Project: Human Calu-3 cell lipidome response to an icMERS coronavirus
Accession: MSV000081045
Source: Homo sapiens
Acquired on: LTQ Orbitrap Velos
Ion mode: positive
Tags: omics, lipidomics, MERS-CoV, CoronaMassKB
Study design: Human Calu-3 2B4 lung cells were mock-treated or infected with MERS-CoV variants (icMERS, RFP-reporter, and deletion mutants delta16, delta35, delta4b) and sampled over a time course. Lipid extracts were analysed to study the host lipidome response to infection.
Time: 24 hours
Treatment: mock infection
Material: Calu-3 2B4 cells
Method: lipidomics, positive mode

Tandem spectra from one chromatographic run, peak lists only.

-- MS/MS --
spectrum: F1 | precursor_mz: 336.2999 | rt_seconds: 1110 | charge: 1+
mass & INTENSITY [%] \\
318.190 & 100 \\
319.267 & 75 \\
280.197 & 45 \\
300.273 & 24 \\
251.099 & 21 \\
276.242 & 20 \\
294.319 & 19 \\
281.226 & 16 \\
249.293 & 15 \\
277.244 & 14 \\
238.181 & 12 \\
226.126 & 12 \\
308.062 & 12 \\
248.127 & 10 \\
252.218 & 10 \\
334.288 & 9 \\
301.285 & 9 \\
98.060 & 9 \\

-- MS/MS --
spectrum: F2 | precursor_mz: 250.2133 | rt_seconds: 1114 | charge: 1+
mass & INTENSITY [%] \\
232.196 & 100 \\
176.104 & 67 \\
233.273 & 58 \\
174.984 & 41 \\
138.078 & 40 \\
194.114 & 34 \\
164.172 & 28 \\
94.989 & 23 \\
192.232 & 17 \\
98.985 & 16 \\
195.019 & 16 \\
208.152 & 16 \\
190.210 & 16 \\
123.005 & 14 \\
150.056 & 12 \\
147.094 & 11 \\
82.006 & 9 \\
137.116 & 9 \\

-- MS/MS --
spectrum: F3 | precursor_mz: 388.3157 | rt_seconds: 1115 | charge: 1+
mass & INTENSITY [%] \\
371.248 & 100 \\
370.288 & 69 \\
269.291 & 32 \\
332.228 & 26 \\
343.302 & 13 \\
328.255 & 13 \\
333.148 & 13 \\
353.424 & 13 \\
347.267 & 12 \\
267.205 & 11 \\
314.279 & 9 \\
290.188 & 9 \\
329.207 & 8 \\
274.177 & 8 \\
345.083 & 7 \\
239.137 & 6 \\
237.153 & 6 \\
358.353 & 6 \\

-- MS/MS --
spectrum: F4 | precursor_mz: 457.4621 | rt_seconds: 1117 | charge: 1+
mass & INTENSITY [%] \\
229.176 & 100 \\
230.170 & 54 \\
228.183 & 53 \\

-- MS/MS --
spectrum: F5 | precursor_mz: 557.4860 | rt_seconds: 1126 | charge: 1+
mass & INTENSITY [%] \\
539.515 & 100 \\
330.285 & 96 \\
540.494 & 84 \\
363.427 & 54 \\
465.347 & 53 \\
499.353 & 50 \\
329.233 & 46 \\
483.393 & 37 \\
444.395 & 32 \\
502.316 & 28 \\
279.261 & 25 \\
513.132 & 24 \\
469.373 & 23 \\
417.336 & 22 \\
548.708 & 21 \\
511.282 & 18 \\
280.351 & 18 \\
291.253 & 17 \\

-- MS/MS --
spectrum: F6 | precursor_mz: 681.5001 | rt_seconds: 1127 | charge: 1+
mass & INTENSITY [%] \\
519.499 & 100 \\
663.643 & 76 \\
623.514 & 75 \\
664.585 & 61 \\
672.895 & 23 \\
520.466 & 22 \\
596.222 & 22 \\
518.898 & 19 \\
621.491 & 19 \\
661.626 & 16 \\
607.608 & 15 \\
645.388 & 15 \\
670.503 & 14 \\
605.753 & 14 \\
651.785 & 13 \\
656.049 & 13 \\
322.334 & 13 \\
454.215 & 13 \\

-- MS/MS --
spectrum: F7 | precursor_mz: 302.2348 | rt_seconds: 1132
mass & INTENSITY [%] \\
302.236 & 100 \\
158.148 & 2 \\
147.980 & 2 \\
130.151 & 2 \\
128.131 & 2 \\
168.090 & 2 \\
168.079 & 2 \\

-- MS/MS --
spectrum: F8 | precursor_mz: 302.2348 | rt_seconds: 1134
mass & INTENSITY [%] \\
285.178 & 100 \\
284.279 & 25 \\
267.307 & 25 \\
218.128 & 24 \\
217.138 & 7 \\
187.104 & 5 \\
149.023 & 4 \\

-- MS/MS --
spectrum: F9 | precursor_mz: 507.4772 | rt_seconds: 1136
mass & INTENSITY [%] \\
489.470 & 100 \\
393.480 & 82 \\
490.480 & 61 \\
447.438 & 34 \\
394.431 & 32 \\
448.453 & 15 \\
461.414 & 14 \\
420.512 & 13 \\
421.344 & 13 \\
471.412 & 13 \\
498.273 & 10 \\
279.340 & 10 \\
450.029 & 8 \\
409.435 & 8 \\
270.847 & 7 \\
465.449 & 7 \\
433.465 & 7 \\
445.436 & 6 \\

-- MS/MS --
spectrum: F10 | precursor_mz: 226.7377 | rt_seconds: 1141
mass & INTENSITY [%] \\
209.150 & 100 \\
191.154 & 45 \\
210.140 & 13 \\
192.219 & 6 \\
135.098 & 4 \\

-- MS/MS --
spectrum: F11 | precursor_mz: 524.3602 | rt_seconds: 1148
mass & INTENSITY [%] \\
506.426 & 100 \\
184.037 & 87 \\
184.999 & 37 \\
186.013 & 22 \\
339.303 & 6 \\

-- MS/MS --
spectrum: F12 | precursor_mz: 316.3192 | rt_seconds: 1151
mass & INTENSITY [%] \\
298.273 & 100 \\
299.221 & 80 \\
289.214 & 28 \\
117.019 & 25 \\
275.119 & 17 \\
257.156 & 17 \\
281.280 & 17 \\
256.149 & 16 \\
260.135 & 14 \\
227.182 & 14 \\
273.105 & 14 \\
106.070 & 13 \\
300.050 & 11 \\
118.056 & 11 \\
135.061 & 10 \\
187.110 & 9 \\
270.147 & 9 \\
104.022 & 8 \\
